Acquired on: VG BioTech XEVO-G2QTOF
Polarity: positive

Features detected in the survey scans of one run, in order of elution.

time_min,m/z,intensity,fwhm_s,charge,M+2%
2.83,691.179,3.4e2,1,-,-
2.83,341.085,5.6e2,2,-,-
2.83,691.193,3.9e2,2,-,-
2.83,337.095,3.5e2,2,-,-
2.84,177.054,4.4e2,1,-,-
2.84,137.062,3.1e2,1,-,-
2.84,355.112,5.5e2,1,-,-
2.84,186.955,4.8e2,1,-,-
2.85,135.077,4.3e2,1,-,-
2.85,341.089,4.2e2,1,1,-
2.85,128.948,3.6e2,1,-,-
2.85,111.019,4.0e2,2,-,-
2.85,141.957,3.3e2,2,-,-
2.85,355.097,6.4e2,2,-,-
2.86,171.993,3.3e2,2,-,-
2.86,128.951,5.2e2,7,-,-
2.86,709.203,3.1e2,2,-,-
2.86,202.951,3.1e2,1,-,-
2.87,110.019,4.4e2,3,-,-
2.87,266.154,4.7e2,1,-,-
2.88,775.229,6.4e2,1,-,-
2.88,182.985,3.6e2,4,-,-
2.88,465.100,4.2e2,1,-,-
2.89,177.053,3.4e2,2,-,-
2.89,775.193,3.7e2,1,-,-
2.89,775.207,5.2e2,1,-,-
2.89,355.101,5.2e2,0,-,-
2.89,709.198,3.7e2,1,-,-
2.90,146.062,3.1e2,2,-,-
2.90,164.042,4.1e2,1,-,-
2.90,517.148,3.5e2,1,-,-
2.91,709.184,3.9e2,1,-,-
2.91,709.211,3.7e2,3,-,-
2.92,465.111,7.8e2,1,1,-
2.92,465.096,7.6e2,1,-,-
2.92,111.020,4.3e2,3,-,-
2.92,169.974,5.2e2,1,-,-
2.92,308.095,3.1e2,2,-,-
2.92,325.062,3.1e2,1,-,-
2.93,628.171,3.5e2,2,-,-
2.93,811.165,3.1e2,1,-,-
2.93,709.196,6.1e2,2,-,-
2.93,776.212,4.3e2,2,-,-
2.93,515.118,3.7e2,2,-,-
2.94,611.167,3.7e2,3,-,-
2.94,169.978,3.7e2,2,-,-
2.94,691.172,3.4e2,1,-,-
2.94,137.055,3.2e2,1,-,-
2.94,355.102,5.2e2,1,-,-
2.94,628.158,4.0e2,2,-,-
2.95,515.111,3.5e2,1,-,-
2.95,517.140,4.6e2,1,-,-
2.96,627.149,5.5e2,1,-,-
2.96,169.975,3.7e2,1,-,-
2.96,128.949,4.4e2,1,-,-
2.97,775.234,6.6e2,1,-,-
2.97,355.097,3.5e2,1,-,-
2.97,111.022,3.3e2,1,-,-
2.97,110.020,4.1e2,2,-,-
2.98,691.190,3.6e2,1,-,-
2.98,169.979,4.3e2,2,-,-
2.99,130.966,5.6e2,4,-,-
2.99,186.956,4.0e2,3,-,-
2.99,182.983,4.9e2,1,-,-
3.00,169.976,3.4e2,1,-,-
3.00,308.089,3.4e2,1,-,-
3.00,111.022,3.7e2,1,-,-
3.01,493.222,6.0e2,2,-,-
3.01,164.045,3.1e2,1,-,-
3.01,493.216,6.6e2,2,-,-
3.02,149.073,3.1e2,2,-,-
3.02,130.158,5.7e2,3,1,-
3.02,377.061,4.2e2,1,-,-
3.03,169.975,4.0e2,1,-,-
3.03,148.047,7.4e2,1,-,-
3.03,149.077,3.6e2,1,-,-
3.03,795.180,4.1e2,2,-,-
3.03,595.149,5.8e2,1,-,-
3.03,339.096,5.3e2,1,-,-
3.04,450.103,7.2e2,1,-,-
3.04,148.052,6.0e2,1,-,-
3.05,776.182,3.4e2,1,1,-
3.05,355.107,7.3e2,1,-,-
3.05,164.045,3.7e2,1,-,-
3.05,596.168,6.4e2,3,-,-
3.06,377.058,7.1e2,2,-,-
3.06,795.193,3.2e2,1,-,-
3.07,595.193,3.9e2,1,-,-
3.07,175.148,5.6e2,2,-,-
3.07,595.182,5.5e2,1,-,-
3.07,377.064,5.6e2,1,-,-
3.07,339.105,4.8e2,1,-,-
3.08,164.045,3.1e2,1,-,-
3.08,355.091,3.4e2,1,-,-
3.08,141.958,3.2e2,1,-,-
3.10,164.038,3.1e2,1,-,-
3.10,110.019,4.9e2,1,-,-
3.10,111.020,4.2e2,1,-,-
3.10,186.954,3.7e2,5,-,-
3.11,449.102,3.9e2,1,-,-
3.12,475.264,8.4e2,1,1,-
3.12,130.969,3.3e2,2,-,-
3.12,760.218,4.2e2,1,-,-
3.13,365.064,5.7e2,3,-,-
3.13,131.069,4.3e2,3,-,-
3.13,596.172,3.4e2,3,-,-
3.13,219.152,3.3e2,3,-,-
3.13,475.271,5.0e2,2,-,-
3.15,450.105,3.8e2,3,-,-
3.15,398.083,3.2e2,3,-,-
3.17,760.221,6.5e2,1,-,-
3.17,169.976,3.4e2,6,-,-
3.18,355.102,6.0e2,1,-,-
3.18,795.173,4.7e2,2,-,-
3.18,355.098,4.3e2,1,-,-
3.18,128.951,4.3e2,1,-,-
3.19,147.042,3.3e2,1,-,-
3.20,355.108,3.8e2,1,-,-
3.20,179.061,3.4e2,2,-,-
3.20,288.012,3.3e2,1,-,-
3.21,407.085,6.6e2,1,-,-
3.21,408.076,4.3e2,2,-,-
3.22,408.087,3.2e2,1,-,-
3.22,368.110,6.4e2,2,-,-
3.22,145.027,4.5e2,3,-,-
3.23,319.119,3.6e2,1,-,-
3.23,355.102,4.1e2,2,-,-
3.23,319.125,3.5e2,1,-,-
3.24,408.189,6.3e2,1,-,-
3.24,186.953,3.8e2,1,-,-
3.24,169.976,4.6e2,2,-,-
3.24,127.075,3.9e2,3,-,-
3.25,186.956,4.8e2,6,-,-
3.25,111.020,4.8e2,2,-,-
3.25,130.966,6.2e2,2,-,-
3.26,409.183,3.1e2,1,-,-
3.26,448.217,3.5e2,1,-,-
3.26,757.198,3.3e2,1,-,-
3.26,295.099,3.1e2,1,-,-
3.28,169.979,5.0e2,1,-,-
3.28,420.184,5.9e2,1,1,-
3.29,325.142,3.3e2,2,-,-
3.30,293.114,3.3e2,2,-,-
3.30,182.083,5.2e2,1,-,-
3.30,195.065,8.2e2,3,-,-
3.30,395.075,5.7e2,2,-,-
3.30,757.218,4.4e2,2,-,-
3.31,147.043,3.4e2,1,-,-
3.31,182.079,3.4e2,1,-,-
3.31,293.120,3.5e2,2,-,-
3.31,154.991,3.2e2,1,-,-
3.32,395.068,4.5e2,1,-,-
3.32,182.082,3.1e2,1,-,-
3.32,207.068,6.0e2,0,-,-
3.32,291.177,4.3e2,1,-,-
3.32,186.959,3.8e2,1,-,-
3.32,408.180,3.6e2,1,-,-
3.33,393.080,3.1e2,2,-,-
3.33,225.079,4.5e2,1,-,-
3.33,171.019,6.0e2,1,-,-
3.34,157.049,4.2e2,3,-,-
3.34,308.091,4.1e2,1,-,-
3.34,395.080,3.7e2,2,-,-
3.34,207.065,7.6e2,3,-,-
3.34,291.173,7.9e2,3,1,-
3.34,375.067,6.5e2,2,1,-
3.34,169.979,3.6e2,1,-,-
3.34,291.178,6.5e2,1,1,-
3.35,374.068,3.3e2,1,-,-
3.35,391.079,8.3e2,3,-,-
3.35,139.038,4.2e2,2,-,-
3.35,186.952,3.5e2,1,-,-
3.36,175.148,4.4e2,2,-,-
3.36,130.050,3.1e2,1,-,-
3.36,195.069,4.0e2,1,-,-
3.37,197.117,5.1e2,2,1,-
3.37,169.978,3.7e2,1,-,-
3.38,171.100,3.2e2,1,-,-
3.38,169.981,3.8e2,1,-,-
3.39,186.954,3.7e2,1,-,-
3.39,151.111,3.5e2,2,-,-
3.39,210.158,3.9e2,1,-,-
3.39,227.165,3.6e2,2,-,-
3.40,186.958,5.2e2,3,-,-
3.40,167.142,3.5e2,2,-,-
3.40,191.145,4.8e2,2,-,-
3.40,130.968,4.4e2,1,-,-
3.40,163.039,7.8e2,5,-,-
3.40,191.142,4.2e2,3,-,-
3.41,169.977,5.0e2,3,-,-
3.42,130.965,7.2e2,1,-,-
3.42,225.076,6.9e2,2,-,-
3.42,240.159,4.2e2,1,-,-
3.42,182.984,3.3e2,2,-,-
3.42,404.155,3.7e2,2,-,-
3.43,110.020,5.0e2,2,-,-
3.43,425.087,4.7e2,1,-,-
3.43,240.159,4.1e2,2,-,-
3.44,177.056,3.2e2,4,-,-
3.44,225.079,4.7e2,1,-,-
3.44,451.164,3.2e2,1,-,-
3.44,128.951,4.7e2,3,-,-
3.44,147.043,3.3e2,2,-,-
3.46,208.141,4.5e2,3,-,-
3.46,451.154,4.1e2,2,-,-
3.46,425.161,4.2e2,1,1,-
3.46,387.202,3.8e2,1,1,-
3.47,225.150,4.3e2,1,-,-
3.47,189.125,3.2e2,2,-,-
3.47,149.097,3.7e2,1,-,-
3.47,387.199,3.6e2,2,-,-
3.48,425.156,3.5e2,1,-,-
3.48,208.147,3.5e2,1,-,-
3.49,186.957,4.1e2,1,-,-
3.49,169.978,4.7e2,1,-,-
3.50,137.096,3.8e2,3,-,-
3.50,215.075,3.5e2,3,-,-
3.51,225.150,3.3e2,1,-,-
3.52,237.186,7.7e2,2,-,-
3.52,169.974,3.3e2,2,-,-
3.52,197.117,6.8e2,3,-,-
3.53,147.045,4.2e2,1,-,-
3.53,171.993,3.2e2,1,-,-
3.53,179.072,3.4e2,1,-,-
3.54,237.184,6.9e2,1,-,-
3.55,919.250,3.7e2,1,-,-
3.55,186.956,3.8e2,4,-,-
3.55,130.966,6.2e2,2,-,-
3.57,179.073,3.4e2,1,-,-
3.57,485.097,3.4e2,2,-,-
3.57,485.110,6.3e2,2,1,-
3.57,130.971,3.5e2,1,-,-
3.57,421.148,3.4e2,1,-,-
3.58,158.003,3.1e2,2,-,-
3.58,295.098,3.5e2,1,-,-
3.58,110.020,5.3e2,2,-,-
3.59,169.976,4.5e2,1,-,-
3.60,434.220,3.5e2,1,-,-
3.60,128.950,4.5e2,6,-,-
3.60,110.016,3.4e2,1,-,-
3.61,236.186,3.2e2,1,-,-
3.62,186.955,4.8e2,1,-,-
3.62,110.019,5.1e2,3,-,-
3.62,224.163,3.3e2,1,-,-
3.63,384.219,3.8e2,3,-,-
3.63,517.133,5.7e2,3,-,-
3.63,163.040,5.4e2,1,-,-
3.64,177.111,3.3e2,1,-,-
3.64,141.089,8.2e2,3,-,-
3.64,361.141,3.3e2,3,-,-
3.65,343.080,5.6e2,3,-,-
3.67,177.053,5.7e2,3,-,-
3.67,205.048,3.2e2,2,-,-
3.68,111.020,6.0e2,11,-,-
3.68,163.037,4.4e2,6,-,-
3.68,186.959,3.5e2,1,-,-
3.69,163.041,4.8e2,4,-,-
3.69,159.045,5.3e2,1,1,-
3.69,112.018,3.5e2,2,-,-
3.69,343.084,4.3e2,1,-,-
3.69,373.070,3.9e2,1,-,-
3.70,455.132,6.1e2,1,1,-
3.70,343.079,3.6e2,1,-,-
3.70,128.107,6.4e2,2,-,-
3.70,219.148,4.5e2,2,-,-
3.71,343.085,3.3e2,1,-,-
3.71,434.204,4.7e2,1,-,-
3.71,128.110,3.2e2,1,-,-
3.72,209.153,5.1e2,2,-,-
3.73,933.296,6.7e2,1,-,-
3.73,343.081,3.7e2,1,-,-
3.73,235.178,3.1e2,1,-,-
3.73,169.975,3.2e2,2,-,-
3.73,186.956,4.1e2,2,-,-
3.74,934.303,4.5e2,2,1,-
3.75,933.230,7.6e2,1,-,-
3.75,935.272,4.9e2,3,-,-
3.76,169.980,4.0e2,2,-,-
3.76,112.017,3.4e2,1,-,-
3.76,163.039,4.1e2,3,-,-
3.76,293.099,3.2e2,1,-,-
3.77,128.951,4.8e2,5,-,-
3.77,934.288,6.3e2,1,-,-
3.77,207.139,3.4e2,3,-,-
3.78,225.168,3.5e2,2,-,-
3.79,448.106,3.4e2,1,1,-
3.79,295.101,3.2e2,1,-,-
3.80,110.020,5.3e2,4,-,-
3.80,197.116,3.7e2,1,-,-
3.81,933.296,7.4e2,1,-,-
3.81,182.984,3.6e2,1,-,-
3.81,186.957,4.6e2,5,-,-
3.81,934.288,5.0e2,2,-,-
3.81,963.270,3.4e2,1,-,-
3.81,197.118,4.0e2,2,-,-
3.82,934.269,6.2e2,1,1,-
3.82,169.978,4.0e2,4,-,-
3.82,163.038,3.9e2,3,-,-
3.82,153.127,3.4e2,1,-,-
3.82,130.962,3.6e2,1,-,-
3.83,171.995,3.2e2,1,-,-
3.83,934.250,4.0e2,1,-,-
3.83,163.040,3.9e2,1,-,-
3.83,224.165,3.8e2,0,-,-
3.84,128.950,5.4e2,4,-,-
3.85,186.959,3.9e2,1,-,-
3.85,169.981,4.1e2,1,-,-
3.86,365.135,3.2e2,1,-,-
3.86,933.266,6.4e2,1,-,-
3.87,422.196,4.1e2,2,-,-
3.87,648.211,3.6e2,1,-,-
3.87,422.204,3.4e2,2,-,-
3.88,624.289,5.5e2,2,-,-
3.88,130.964,4.1e2,1,-,-
3.88,128.953,3.2e2,1,-,-
3.88,225.149,4.4e2,1,-,-
3.88,606.275,3.5e2,2,-,-
3.88,123.081,3.5e2,1,-,-
3.89,630.138,4.9e2,1,-,-
3.89,450.121,3.3e2,1,-,-
3.89,467.097,5.4e2,1,-,-
3.89,207.141,3.4e2,3,-,-
3.90,649.117,6.6e2,3,1,-
3.90,1274.256,3.2e2,0,-,-
3.90,325.059,5.2e2,1,-,-
3.90,665.088,4.9e2,2,-,-
3.90,1221.318,5.7e2,1,1,25
3.91,649.107,5.5e2,1,-,-
3.91,1274.218,4.2e2,1,1,-
3.91,630.129,3.6e2,1,-,-
3.91,309.118,4.8e2,2,-,-
3.91,519.016,3.7e2,1,1,-
3.92,130.965,3.2e2,2,-,-
3.92,1221.334,4.5e2,2,-,-
3.92,1274.239,3.9e2,1,-,-
3.92,302.040,4.1e2,3,-,-
3.92,630.146,3.8e2,1,1,-
3.92,519.027,3.2e2,3,-,-
3.93,630.136,4.1e2,1,1,-
3.93,467.121,4.1e2,1,-,-
3.93,450.109,4.0e2,1,-,-
3.94,342.210,3.4e2,1,-,-
3.94,363.143,7.7e2,3,-,-
3.94,467.110,6.3e2,1,-,-
3.94,370.242,8.0e2,1,-,-
3.94,163.130,6.0e2,2,-,-
3.94,186.955,3.4e2,2,-,-
3.95,171.993,3.4e2,1,-,-
3.95,163.133,5.9e2,3,-,-
3.96,649.118,5.1e2,1,-,-
3.96,325.054,3.8e2,1,-,-
3.96,169.977,3.8e2,3,-,-
3.96,314.137,3.2e2,4,-,-
3.96,186.958,4.3e2,1,-,-
3.97,466.089,3.7e2,1,-,-
3.97,449.114,3.4e2,1,-,-
3.97,593.373,3.5e2,1,-,-
3.97,128.949,4.1e2,2,-,-
3.97,252.087,4.0e2,1,-,-
3.98,755.434,4.8e2,1,-,-
3.99,252.087,6.7e2,1,-,-
4.00,755.419,5.3e2,2,1,-
4.00,465.112,6.2e2,1,-,-
4.00,169.976,4.4e2,2,-,-
4.00,612.162,4.3e2,2,-,-
4.01,303.048,8.2e2,1,-,-
4.01,465.101,8.1e2,0,-,-
4.03,612.175,4.0e2,1,-,-
4.04,169.973,4.0e2,1,-,-
4.05,130.966,6.2e2,4,-,-
4.05,128.951,4.0e2,1,-,-
4.07,611.148,4.6e2,1,-,-
4.07,128.953,3.4e2,2,-,-
4.07,169.977,5.0e2,4,-,-
4.07,466.102,3.3e2,1,-,-
4.07,611.160,5.9e2,0,-,-
4.08,289.063,3.5e2,1,-,-
4.09,128.949,3.9e2,1,-,-
4.09,209.153,4.1e2,1,-,-
4.09,611.166,3.2e2,0,-,-
4.09,317.061,3.5e2,3,-,-
4.10,433.114,4.1e2,1,-,-
4.10,451.110,5.3e2,1,-,-
4.10,633.124,5.4e2,3,1,-
4.10,209.156,3.2e2,2,-,-
4.11,186.956,4.0e2,1,-,-
4.11,289.064,3.5e2,1,-,-
4.11,163.041,3.0e2,1,-,-
4.12,611.161,4.2e2,2,-,-
4.13,112.019,3.4e2,1,-,-
4.14,186.957,3.9e2,1,-,-
4.14,128.951,4.1e2,5,-,-
4.16,186.954,3.2e2,1,-,-
4.19,649.090,3.2e2,3,-,-
4.19,633.117,7.2e2,2,-,-
4.19,1243.229,3.6e2,4,-,-
4.19,1242.241,3.4e2,4,-,-
4.19,614.641,3.4e2,2,-,-
4.19,169.974,3.1e2,1,-,-
4.20,503.035,3.6e2,2,-,-
